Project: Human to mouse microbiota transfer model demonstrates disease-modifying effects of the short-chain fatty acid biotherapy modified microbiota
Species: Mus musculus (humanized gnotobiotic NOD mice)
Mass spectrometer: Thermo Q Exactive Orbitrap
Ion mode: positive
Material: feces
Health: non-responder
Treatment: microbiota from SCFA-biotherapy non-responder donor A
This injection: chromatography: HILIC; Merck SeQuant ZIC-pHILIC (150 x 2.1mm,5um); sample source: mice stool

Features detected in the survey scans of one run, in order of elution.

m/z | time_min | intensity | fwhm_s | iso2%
245.1386 | 9.46 | 1.0e6 | 14 | -
345.1656 | 9.47 | 1.9e6 | 32 | -
169.0500 | 9.47 | 1.8e6 | 17 | -
307.1285 | 9.47 | 1.0e6 | 17 | -
241.0711 | 9.49 | 2.9e6 | 19 | -
455.1168 | 9.49 | 2.7e6 | 17 | -
233.0923 | 9.49 | 1.5e6 | 27 | -
387.1759 | 9.50 | 4.6e6 | 37 | -
254.1243 | 9.50 | 4.2e6 | 55 | -
343.1600 | 9.50 | 3.2e6 | 28 | -
224.1035 | 9.50 | 3.0e6 | 15 | -
225.1240 | 9.50 | 2.7e6 | 16 | -
334.0928 | 9.50 | 2.3e6 | 21 | -
215.0670 | 9.50 | 1.7e6 | 5 | -
396.1918 | 9.50 | 1.7e6 | 19 | -
245.1500 | 9.50 | 1.5e6 | 31 | -
385.1399 | 9.50 | 1.2e6 | 23 | -
233.1135 | 9.50 | 1.1e6 | 52 | -
264.1104 | 9.52 | 4.2e6 | 29 | -
278.1027 | 9.52 | 2.4e6 | 46 | -
244.0819 | 9.52 | 2.1e6 | 51 | -
282.1539 | 9.52 | 1.5e6 | 12 | -
152.0710 | 9.53 | 4.0e6 | 15 | -
394.1622 | 9.53 | 1.8e6 | 20 | -
352.1394 | 9.55 | 2.4e6 | 19 | -
153.0551 | 9.55 | 1.5e6 | 34 | -
481.3032 | 9.55 | 1.3e6 | 24 | -
315.1055 | 9.55 | 1.3e6 | 20 | -
312.1928 | 9.55 | 1.1e6 | 15 | -
441.1919 | 9.55 | 1.0e6 | 5 | -
213.1239 | 9.56 | 5.1e6 | 18 | -
112.0395 | 9.56 | 3.6e6 | 12 | -
364.1609 | 9.56 | 2.4e6 | 14 | -
292.1655 | 9.56 | 2.1e6 | 13 | -
215.1390 | 9.56 | 1.3e6 | 10 | -
210.1239 | 9.56 | 1.2e6 | 35 | -
374.2064 | 9.56 | 1.2e6 | 23 | -
361.1689 | 9.56 | 1.2e6 | 13 | -
178.0869 | 9.56 | 1.2e6 | 16 | -
162.1130 | 9.56 | 1.1e6 | 15 | -
437.1892 | 9.56 | 1.0e6 | 32 | -
205.1189 | 9.58 | 3.2e6 | 27 | -
350.1442 | 9.58 | 2.1e6 | 45 | -
249.0861 | 9.58 | 1.5e6 | 59 | -
197.1011 | 9.58 | 1.2e6 | 14 | -
159.0768 | 9.58 | 1.2e6 | 10 | -
201.0763 | 9.58 | 1.1e6 | 45 | -
268.1395 | 9.58 | 1.0e6 | 36 | -
247.0819 | 9.60 | 2.1e6 | 27 | -
390.1874 | 9.60 | 1.5e6 | 16 | -
359.2656 | 9.61 | 5.3e6 | 39 | -
309.1448 | 9.61 | 4.4e6 | 22 | -
236.1135 | 9.61 | 2.2e6 | 58 | -
371.1454 | 9.61 | 1.8e6 | 79 | -
404.1553 | 9.61 | 1.5e6 | 91 | -
166.0503 | 9.61 | 1.3e6 | 36 | -
372.1652 | 9.61 | 1.1e6 | 30 | -
436.1839 | 9.63 | 3.6e6 | 18 | -
207.1064 | 9.63 | 2.2e6 | 14 | -
268.1542 | 9.63 | 1.5e6 | 22 | -
278.0643 | 9.63 | 1.5e6 | 18 | -
370.1638 | 9.63 | 1.0e6 | 18 | -
391.1886 | 9.63 | 1.0e6 | 15 | -
266.1139 | 9.64 | 2.4e6 | 15 | -
212.1044 | 9.64 | 2.3e6 | 10 | -
352.1587 | 9.64 | 1.1e6 | 32 | -
294.1812 | 9.66 | 2.5e6 | 20 | -
330.2140 | 9.66 | 1.4e6 | 15 | -
186.0403 | 9.66 | 1.4e6 | 15 | -
180.1369 | 9.66 | 1.3e6 | 25 | -
207.0871 | 9.66 | 1.3e6 | 15 | -
241.0823 | 9.66 | 1.2e6 | 20 | -
505.2637 | 9.66 | 1.1e6 | 10 | -
117.0661 | 9.66 | 1.1e6 | 11 | -
235.1086 | 9.67 | 2.3e6 | 25 | -
310.1497 | 9.67 | 1.8e6 | 18 | -
142.0696 | 9.67 | 1.7e6 | 20 | -
403.2558 | 9.67 | 1.4e6 | 41 | -
344.1835 | 9.69 | 1.7e6 | 16 | -
253.1299 | 9.69 | 1.3e6 | 73 | -
320.1977 | 9.69 | 1.3e6 | 17 | -
257.0857 | 9.70 | 3.9e6 | 19 | -
238.0829 | 9.70 | 3.6e6 | 22 | -
217.0716 | 9.70 | 2.7e6 | 28 | -
228.1236 | 9.70 | 2.3e6 | 30 | -
100.0395 | 9.70 | 1.8e6 | 12 | -
181.0979 | 9.70 | 1.3e6 | 23 | -
199.0803 | 9.70 | 1.2e6 | 15 | -
354.1550 | 9.70 | 1.1e6 | 20 | -
437.2513 | 9.70 | 1.1e6 | 15 | -
149.0812 | 9.70 | 1.0e6 | 12 | -
247.1087 | 9.72 | 4.4e6 | 17 | -
221.0927 | 9.73 | 1.3e6 | 43 | -
203.1033 | 9.73 | 1.3e6 | 21 | -
260.0670 | 9.76 | 4.9e6 | 16 | -
264.1450 | 9.76 | 3.6e6 | 27 | -
250.1079 | 9.76 | 2.7e6 | 19 | -
259.0804 | 9.76 | 2.3e6 | 41 | -
362.1817 | 9.76 | 2.1e6 | 30 | -
397.1619 | 9.76 | 1.9e6 | 25 | -
415.1721 | 9.76 | 1.7e6 | 71 | -
263.1137 | 9.76 | 1.3e6 | 55 | -
377.1357 | 9.78 | 1.4e6 | 21 | -
235.0718 | 9.78 | 1.3e6 | 16 | -
304.1030 | 9.78 | 1.1e6 | 65 | -
406.1725 | 9.78 | 1.1e6 | 28 | -
168.0772 | 9.78 | 1.0e6 | 14 | -
239.1030 | 9.79 | 2.7e6 | 34 | -
329.1711 | 9.79 | 1.5e6 | 17 | -
202.0717 | 9.79 | 1.5e6 | 42 | -
311.1237 | 9.81 | 2.8e6 | 31 | -
358.1127 | 9.81 | 1.5e6 | 18 | -
307.0985 | 9.81 | 1.3e6 | 23 | -
441.1886 | 9.81 | 1.1e6 | 8 | -
417.2025 | 9.81 | 1.1e6 | 23 | -
421.1618 | 9.81 | 1.0e6 | 15 | -
183.0770 | 9.82 | 2.0e6 | 43 | -
192.0662 | 9.82 | 1.5e6 | 19 | -
237.1602 | 9.82 | 1.3e6 | 25 | -
371.1819 | 9.82 | 1.2e6 | 22 | -
423.2613 | 9.82 | 1.1e6 | 22 | -
154.0978 | 9.84 | 5.3e6 | 18 | -
305.1713 | 9.84 | 3.5e6 | 18 | -
414.1392 | 9.84 | 3.0e6 | 25 | -
416.1541 | 9.84 | 2.5e6 | 26 | -
248.1497 | 9.84 | 2.2e6 | 43 | -
171.1133 | 9.84 | 2.1e6 | 86 | -
336.1291 | 9.84 | 1.9e6 | 28 | -
367.1496 | 9.84 | 1.3e6 | 24 | -
294.1346 | 9.84 | 1.2e6 | 70 | -
296.0750 | 9.84 | 1.2e6 | 62 | -
215.1396 | 9.84 | 1.2e6 | 11 | -
209.0926 | 9.84 | 1.1e6 | 36 | -
154.0868 | 9.85 | 4.6e6 | 15 | -
320.1344 | 9.85 | 3.6e6 | 25 | -
378.1184 | 9.85 | 2.7e6 | 67 | -
166.1075 | 9.85 | 1.7e6 | 16 | -
148.0608 | 9.85 | 1.5e6 | 24 | -
363.1555 | 9.85 | 1.5e6 | 24 | -
166.0746 | 9.85 | 1.4e6 | 6 | -
397.1683 | 9.85 | 1.4e6 | 6 | -
382.1510 | 9.85 | 1.3e6 | 9 | -
113.0347 | 9.85 | 1.3e6 | 17 | -
444.1872 | 9.85 | 1.2e6 | 20 | -
118.0653 | 9.85 | 1.2e6 | 19 | -
329.0847 | 9.85 | 1.1e6 | 22 | -
245.0773 | 9.85 | 1.1e6 | 12 | -
294.1202 | 9.87 | 2.7e6 | 53 | -
383.1813 | 9.87 | 2.0e6 | 22 | -
121.0844 | 9.88 | 4.4e6 | 13 | -
253.0935 | 9.88 | 3.8e6 | 15 | -
276.1083 | 9.88 | 2.9e6 | 36 | -
164.0747 | 9.88 | 2.7e6 | 12 | -
103.0543 | 9.88 | 1.4e6 | 14 | -
171.0656 | 9.88 | 1.2e6 | 30 | -
381.1326 | 9.88 | 1.2e6 | 21 | -
322.1503 | 9.88 | 1.1e6 | 17 | -
392.1828 | 9.90 | 2.9e6 | 25 | -
439.1738 | 9.90 | 1.2e6 | 16 | -
233.0925 | 9.90 | 1.2e6 | 13 | -
229.0696 | 9.90 | 1.2e6 | 84 | -
410.1570 | 9.90 | 1.1e6 | 18 | -
460.3141 | 9.90 | 1.1e6 | 16 | -
302.1572 | 9.90 | 1.1e6 | 18 | -
267.0976 | 9.90 | 1.1e6 | 32 | -
309.1074 | 9.91 | 2.0e6 | 30 | -
542.3426 | 9.91 | 1.3e6 | 43 | -
160.0743 | 9.91 | 1.1e6 | 24 | -
402.1764 | 9.91 | 1.1e6 | 14 | -
129.1050 | 9.93 | 3.8e6 | 14 | -
315.1056 | 9.93 | 1.2e6 | 31 | -
313.1765 | 9.93 | 1.1e6 | 43 | -
316.1017 | 9.93 | 1.1e6 | 49 | -
309.1811 | 9.94 | 3.3e6 | 15 | -
207.0800 | 9.94 | 2.9e6 | 15 | -
167.0824 | 9.94 | 2.3e6 | 13 | -
208.0834 | 9.94 | 2.3e6 | 30 | -
257.1392 | 9.94 | 1.4e6 | 13 | -
149.0601 | 9.94 | 1.1e6 | 15 | -
410.1309 | 9.96 | 3.2e6 | 17 | -
190.0983 | 9.96 | 3.1e6 | 14 | -
381.1658 | 9.96 | 2.5e6 | 42 | -
126.0664 | 9.96 | 2.2e6 | 12 | -
270.1097 | 9.96 | 1.5e6 | 45 | -
234.1129 | 9.96 | 1.1e6 | 13 | -
326.1609 | 9.96 | 1.1e6 | 34 | -
168.0922 | 9.96 | 1.1e6 | 11 | -
406.1496 | 9.97 | 1.9e6 | 22 | -
292.1185 | 9.97 | 1.1e6 | 17 | -
148.1124 | 9.99 | 3.8e6 | 14 | -
198.1132 | 9.99 | 3.0e6 | 19 | -
229.1440 | 9.99 | 1.6e6 | 12 | -
481.2308 | 9.99 | 1.0e6 | 14 | -
206.0665 | 10.00 | 3.1e6 | 13 | -
332.1709 | 10.00 | 1.6e6 | 28 | -
329.1349 | 10.00 | 1.6e6 | 40 | -
247.1546 | 10.00 | 1.4e6 | 9 | -
211.0712 | 10.00 | 1.2e6 | 36 | -
432.1507 | 10.00 | 1.2e6 | 36 | -
421.3071 | 10.00 | 1.1e6 | 32 | -
278.1391 | 10.00 | 1.0e6 | 33 | -
254.1505 | 10.02 | 1.3e6 | 20 | -
307.1287 | 10.02 | 1.3e6 | 37 | -
145.0499 | 10.02 | 1.1e6 | 15 | -
124.0396 | 10.02 | 1.1e6 | 17 | -
239.1397 | 10.03 | 2.6e6 | 22 | -
199.1083 | 10.03 | 1.5e6 | 23 | -
318.1182 | 10.03 | 1.2e6 | 123 | -
266.1753 | 10.03 | 1.2e6 | 29 | -
450.1610 | 10.05 | 4.8e6 | 17 | -
137.0271 | 10.05 | 2.4e6 | 38 | -
433.7468 | 10.05 | 1.8e6 | 18 | -
230.9939 | 10.05 | 1.8e6 | 11 | -
426.2247 | 10.05 | 1.6e6 | 27 | -
172.1085 | 10.05 | 1.4e6 | 21 | -
358.1631 | 10.06 | 1.8e6 | 33 | -
295.1586 | 10.06 | 1.8e6 | 34 | -
455.1168 | 10.06 | 1.4e6 | 18 | -
272.1492 | 10.06 | 1.1e6 | 20 | -
147.0655 | 10.08 | 2.1e6 | 64 | -
397.1704 | 10.08 | 1.4e6 | 5 | -
541.3396 | 10.09 | 3.2e6 | 45 | -
341.2631 | 10.09 | 1.2e6 | 78 | -
193.0978 | 10.09 | 1.2e6 | 28 | -
334.1492 | 10.09 | 1.1e6 | 9 | -
349.1394 | 10.11 | 1.5e6 | 28 | -
377.2223 | 10.11 | 1.4e6 | 15 | -
238.1555 | 10.11 | 1.3e6 | 28 | -
397.1621 | 10.11 | 1.2e6 | 25 | -
191.1114 | 10.11 | 1.1e6 | 16 | -
381.1382 | 10.11 | 1.1e6 | 14 | -
281.1118 | 10.12 | 4.2e6 | 23 | -
395.1818 | 10.12 | 1.3e6 | 24 | -
224.1141 | 10.14 | 3.2e6 | 22 | -
352.1392 | 10.14 | 1.5e6 | 10 | -
138.0435 | 10.14 | 1.1e6 | 13 | -
337.1393 | 10.16 | 4.0e6 | 20 | -
200.1287 | 10.16 | 3.6e6 | 16 | -
304.1657 | 10.16 | 3.0e6 | 21 | -
195.0870 | 10.16 | 1.7e6 | 17 | -
216.1346 | 10.16 | 1.3e6 | 24 | -
205.0712 | 10.16 | 1.0e6 | 31 | -
260.1496 | 10.17 | 4.4e6 | 24 | -
401.1930 | 10.19 | 1.7e6 | 45 | -
114.0664 | 10.20 | 4.8e6 | 14 | -
160.0609 | 10.20 | 2.9e6 | 12 | -
282.0973 | 10.20 | 2.3e6 | 21 | -
268.0816 | 10.20 | 2.1e6 | 27 | -
364.1384 | 10.20 | 1.4e6 | 15 | -
142.0503 | 10.20 | 1.2e6 | 31 | -
370.1761 | 10.20 | 1.2e6 | 12 | -
114.0552 | 10.20 | 1.2e6 | 47 | -
219.0973 | 10.20 | 1.2e6 | 23 | -
159.0281 | 10.22 | 2.8e6 | 14 | -
242.1240 | 10.22 | 1.0e6 | 18 | -
222.0879 | 10.25 | 4.1e6 | 25 | -
244.1297 | 10.25 | 4.0e6 | 23 | -
243.0981 | 10.25 | 2.2e6 | 30 | -
226.1189 | 10.25 | 2.1e6 | 16 | -
130.0502 | 10.25 | 2.0e6 | 42 | -
199.0719 | 10.25 | 1.5e6 | 19 | -
355.1867 | 10.25 | 1.5e6 | 63 | -
277.1399 | 10.25 | 1.4e6 | 25 | -
133.0863 | 10.25 | 1.4e6 | 15 | -
172.0609 | 10.25 | 1.1e6 | 25 | -
312.1286 | 10.25 | 1.1e6 | 15 | -
184.1086 | 10.25 | 1.1e6 | 15 | -
293.1133 | 10.25 | 1.1e6 | 16 | -
283.1287 | 10.26 | 3.6e6 | 21 | -
306.1558 | 10.26 | 2.5e6 | 56 | -
455.1898 | 10.26 | 2.2e6 | 11 | -
284.1365 | 10.26 | 2.0e6 | 15 | -
250.0807 | 10.26 | 1.3e6 | 12 | -
317.1348 | 10.26 | 1.3e6 | 33 | -
285.1447 | 10.26 | 1.3e6 | 75 | -
233.0658 | 10.26 | 1.2e6 | 29 | -
274.0926 | 10.28 | 5.0e6 | 45 | -
198.0878 | 10.28 | 2.5e6 | 26 | -
406.1713 | 10.28 | 1.8e6 | 36 | -
350.1819 | 10.28 | 1.7e6 | 23 | -
354.1181 | 10.28 | 1.2e6 | 90 | -
414.1622 | 10.28 | 1.1e6 | 15 | -
268.1043 | 10.28 | 1.1e6 | 39 | -
399.1483 | 10.28 | 1.1e6 | 31 | -
151.0969 | 10.29 | 2.1e6 | 13 | -
262.0987 | 10.29 | 1.6e6 | 35 | -
176.0183 | 10.29 | 1.6e6 | 15 | -
173.0797 | 10.29 | 1.5e6 | 18 | -
238.0940 | 10.29 | 1.4e6 | 28 | -
217.0905 | 10.29 | 1.3e6 | 32 | -
93.0547 | 10.29 | 1.0e6 | 14 | -
309.1447 | 10.31 | 4.0e6 | 27 | -
178.0616 | 10.31 | 3.2e6 | 13 | -
273.1178 | 10.31 | 3.0e6 | 35 | -
307.1656 | 10.31 | 1.6e6 | 27 | -
141.0549 | 10.31 | 1.2e6 | 6 | -
218.0928 | 10.32 | 4.3e6 | 23 | -
258.1453 | 10.32 | 2.2e6 | 17 | -
206.0454 | 10.32 | 1.9e6 | 10 | -
192.1239 | 10.32 | 1.9e6 | 18 | -
350.1239 | 10.32 | 1.5e6 | 53 | -
208.0717 | 10.32 | 1.4e6 | 15 | -
268.1547 | 10.32 | 1.3e6 | 13 | -
215.0925 | 10.32 | 1.1e6 | 50 | -
115.0868 | 10.34 | 3.5e6 | 15 | -
294.0958 | 10.34 | 2.6e6 | 38 | -
212.1043 | 10.34 | 1.8e6 | 15 | -
181.0976 | 10.34 | 1.3e6 | 18 | -
334.1498 | 10.34 | 1.2e6 | 32 | -
438.1967 | 10.34 | 1.1e6 | 23 | -
328.1242 | 10.35 | 2.2e6 | 15 | -
465.1958 | 10.35 | 1.4e6 | 21 | -
263.0645 | 10.35 | 1.1e6 | 13 | -
175.0260 | 10.37 | 1.8e6 | 15 | -
447.2165 | 10.37 | 1.6e6 | 16 | -
401.1661 | 10.37 | 1.5e6 | 18 | -
291.1196 | 10.37 | 1.2e6 | 30 | -
239.1132 | 10.38 | 5.0e6 | 34 | -
216.1235 | 10.38 | 2.2e6 | 44 | -
329.1473 | 10.38 | 2.1e6 | 25 | -
196.0045 | 10.38 | 1.8e6 | 13 | -
209.1289 | 10.38 | 1.8e6 | 13 | -
218.0487 | 10.38 | 1.7e6 | 29 | -
430.3028 | 10.38 | 1.3e6 | 19 | -
227.1122 | 10.38 | 1.2e6 | 33 | -
284.1613 | 10.38 | 1.0e6 | 12 | -
385.1610 | 10.38 | 1.0e6 | 13 | -
264.0868 | 10.40 | 2.1e6 | 17 | -
305.1161 | 10.40 | 1.6e6 | 16 | -
382.1498 | 10.40 | 1.4e6 | 24 | -
294.1345 | 10.40 | 1.0e6 | 42 | -
321.1061 | 10.41 | 3.2e6 | 18 | -
155.0455 | 10.41 | 1.7e6 | 15 | -
138.0189 | 10.41 | 1.4e6 | 13 | -
348.1289 | 10.41 | 1.2e6 | 47 | -
349.1785 | 10.41 | 1.2e6 | 32 | -
424.1818 | 10.43 | 1.5e6 | 97 | -
232.0819 | 10.43 | 1.3e6 | 71 | -
263.1022 | 10.43 | 1.0e6 | 37 | -
318.1538 | 10.43 | 1.0e6 | 15 | -
169.0614 | 10.43 | 1.0e6 | 17 | -
323.1242 | 10.44 | 3.7e6 | 35 | -
132.0658 | 10.44 | 1.6e6 | 29 | -
180.0660 | 10.44 | 1.5e6 | 43 | -
167.5995 | 10.44 | 1.2e6 | 12 | -
232.1297 | 10.46 | 2.3e6 | 52 | -
141.0472 | 10.46 | 1.5e6 | 8 | -
310.1769 | 10.46 | 1.3e6 | 32 | -
774.8916 | 10.46 | 1.1e6 | 21 | -
307.0901 | 10.46 | 1.1e6 | 8 | -
391.1868 | 10.47 | 1.3e6 | 20 | -
173.0925 | 10.47 | 1.3e6 | 22 | -
165.0762 | 10.47 | 1.2e6 | 16 | -
467.2509 | 10.47 | 1.2e6 | 17 | -
162.1128 | 10.49 | 4.2e6 | 21 | -
92.1104 | 10.49 | 2.0e6 | 16 | -
250.1076 | 10.49 | 1.3e6 | 12 | -
258.6707 | 10.49 | 1.2e6 | 13 | -
144.1022 | 10.50 | 5.2e6 | 22 | -
341.1687 | 10.50 | 3.5e6 | 15 | -
515.3308 | 10.50 | 2.9e6 | 15 | -
410.2023 | 10.50 | 2.3e6 | 13 | -
286.1120 | 10.50 | 1.4e6 | 22 | -
141.0731 | 10.50 | 1.4e6 | 12 | -
165.1027 | 10.50 | 1.3e6 | 22 | -
142.0865 | 10.50 | 1.1e6 | 14 | -
353.1539 | 10.50 | 1.1e6 | 17 | -
203.0558 | 10.50 | 1.1e6 | 23 | -
326.1835 | 10.50 | 1.0e6 | 5 | -
398.1443 | 10.52 | 4.0e6 | 40 | -
456.2082 | 10.52 | 2.3e6 | 11 | -
215.1395 | 10.52 | 1.2e6 | 32 | -
245.1130 | 10.53 | 3.6e6 | 32 | -
236.1033 | 10.53 | 3.4e6 | 20 | -
280.1182 | 10.53 | 3.0e6 | 15 | -
303.1553 | 10.53 | 2.5e6 | 20 | -
483.2467 | 10.53 | 1.5e6 | 15 | -
423.1776 | 10.53 | 1.4e6 | 53 | -
353.1335 | 10.53 | 1.3e6 | 8 | -
219.1342 | 10.53 | 1.1e6 | 7 | -
188.1034 | 10.55 | 2.6e6 | 18 | -
370.1622 | 10.55 | 2.2e6 | 15 | -
152.0710 | 10.55 | 1.9e6 | 21 | -
179.1071 | 10.55 | 1.4e6 | 28 | -
335.1450 | 10.55 | 1.3e6 | 63 | -
220.0829 | 10.55 | 1.2e6 | 30 | -
179.0820 | 10.55 | 1.1e6 | 24 | -
132.0920 | 10.55 | 1.1e6 | 6 | -
303.1375 | 10.55 | 1.0e6 | 21 | -
258.1690 | 10.56 | 4.2e6 | 18 | -
312.1078 | 10.56 | 3.3e6 | 75 | -
335.1808 | 10.56 | 1.2e6 | 14 | -
348.1289 | 10.56 | 1.1e6 | 7 | -
369.1299 | 10.56 | 1.1e6 | 11 | -
210.0878 | 10.58 | 4.1e6 | 26 | -
132.1127 | 10.58 | 3.2e6 | 15 | -
370.2078 | 10.58 | 2.1e6 | 19 | -
355.2232 | 10.58 | 1.8e6 | 16 | -
141.0809 | 10.58 | 1.5e6 | 6 | -
340.1392 | 10.58 | 1.5e6 | 16 | -
